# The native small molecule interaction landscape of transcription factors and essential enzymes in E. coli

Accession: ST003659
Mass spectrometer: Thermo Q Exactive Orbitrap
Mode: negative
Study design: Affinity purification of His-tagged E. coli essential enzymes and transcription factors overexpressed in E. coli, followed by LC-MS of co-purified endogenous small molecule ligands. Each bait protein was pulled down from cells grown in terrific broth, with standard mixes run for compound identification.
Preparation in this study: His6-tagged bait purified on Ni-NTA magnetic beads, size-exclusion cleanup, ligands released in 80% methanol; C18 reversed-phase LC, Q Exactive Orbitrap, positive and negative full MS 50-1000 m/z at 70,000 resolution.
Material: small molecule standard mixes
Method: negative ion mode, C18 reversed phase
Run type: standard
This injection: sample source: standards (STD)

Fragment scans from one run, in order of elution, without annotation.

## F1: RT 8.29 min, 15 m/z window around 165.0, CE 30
m/z | Abundance
:-: | :-:
68.99 | 999
86.99 | 44
102.99 | 318
103.99 | 48
104.99 | 102
118.96 | 121
130.98 | 388
131.98 | 61
132.98 | 204
146.96 | 54

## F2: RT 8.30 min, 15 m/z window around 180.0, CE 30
m/z | Abundance
:-: | :-:
118.96 | 579
146.96 | 999
154.95 | 54
168.96 | 65
174.95 | 68

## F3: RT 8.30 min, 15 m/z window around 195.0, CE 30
m/z | Abundance
:-: | :-:
61.99 | 83
108.99 | 49
150.94 | 47
150.99 | 46
154.95 | 240
168.96 | 999
169.96 | 118
178.93 | 53
182.98 | 200
186.97 | 110

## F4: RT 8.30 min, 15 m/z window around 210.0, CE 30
m/z | Abundance
:-: | :-:
144.01 | 183
168.96 | 705
169.96 | 94
180.96 | 321
182.98 | 999
183.98 | 137
196.99 | 99
197.99 | 199
200.99 | 83
204.03 | 235

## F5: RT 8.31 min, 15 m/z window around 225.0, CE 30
m/z | Abundance
:-: | :-:
130.98 | 136
132.98 | 151
148.97 | 127
152.97 | 292
166.98 | 441
180.96 | 666
194.98 | 878
195.98 | 161
196.94 | 273
196.99 | 999

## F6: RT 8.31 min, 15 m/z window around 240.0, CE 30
m/z | Abundance
:-: | :-:
102.99 | 285
132.98 | 403
146.96 | 661
150.99 | 539
174.96 | 451
178.93 | 293
181.00 | 548
196.94 | 999
209.00 | 904
210.96 | 630

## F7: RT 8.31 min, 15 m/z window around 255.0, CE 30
m/z | Abundance
:-: | :-:
102.99 | 544
117.00 | 387
120.95 | 121
130.98 | 714
132.98 | 250
146.96 | 150
158.98 | 129
188.97 | 138
253.05 | 366
255.23 | 999

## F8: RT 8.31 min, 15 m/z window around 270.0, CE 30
m/z | Abundance
:-: | :-:
96.96 | 239
102.99 | 377
118.96 | 297
130.98 | 715
132.98 | 709
146.96 | 999
158.98 | 288
160.98 | 322
174.96 | 336
220.93 | 273

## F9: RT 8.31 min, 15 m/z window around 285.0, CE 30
m/z | Abundance
:-: | :-:
118.96 | 220
130.98 | 301
132.98 | 257
146.96 | 999
158.98 | 142
160.98 | 161
174.95 | 687
248.92 | 95
276.92 | 96
283.26 | 428

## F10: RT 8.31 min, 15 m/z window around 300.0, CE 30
m/z | Abundance
:-: | :-:
118.96 | 149
146.96 | 999
174.95 | 799
220.93 | 65
238.94 | 43
297.15 | 80

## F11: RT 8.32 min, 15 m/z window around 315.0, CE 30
m/z | Abundance
:-: | :-:
132.98 | 79
146.96 | 163
174.95 | 109
183.01 | 549
184.02 | 92
236.91 | 157
264.90 | 124
311.17 | 999
312.17 | 205
313.17 | 72

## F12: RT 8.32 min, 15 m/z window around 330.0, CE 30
m/z | Abundance
:-: | :-:
57.03 | 80
68.99 | 328
87.01 | 80
166.99 | 177
183.01 | 636
184.02 | 82
236.91 | 135
325.18 | 999
326.19 | 233
327.31 | 73
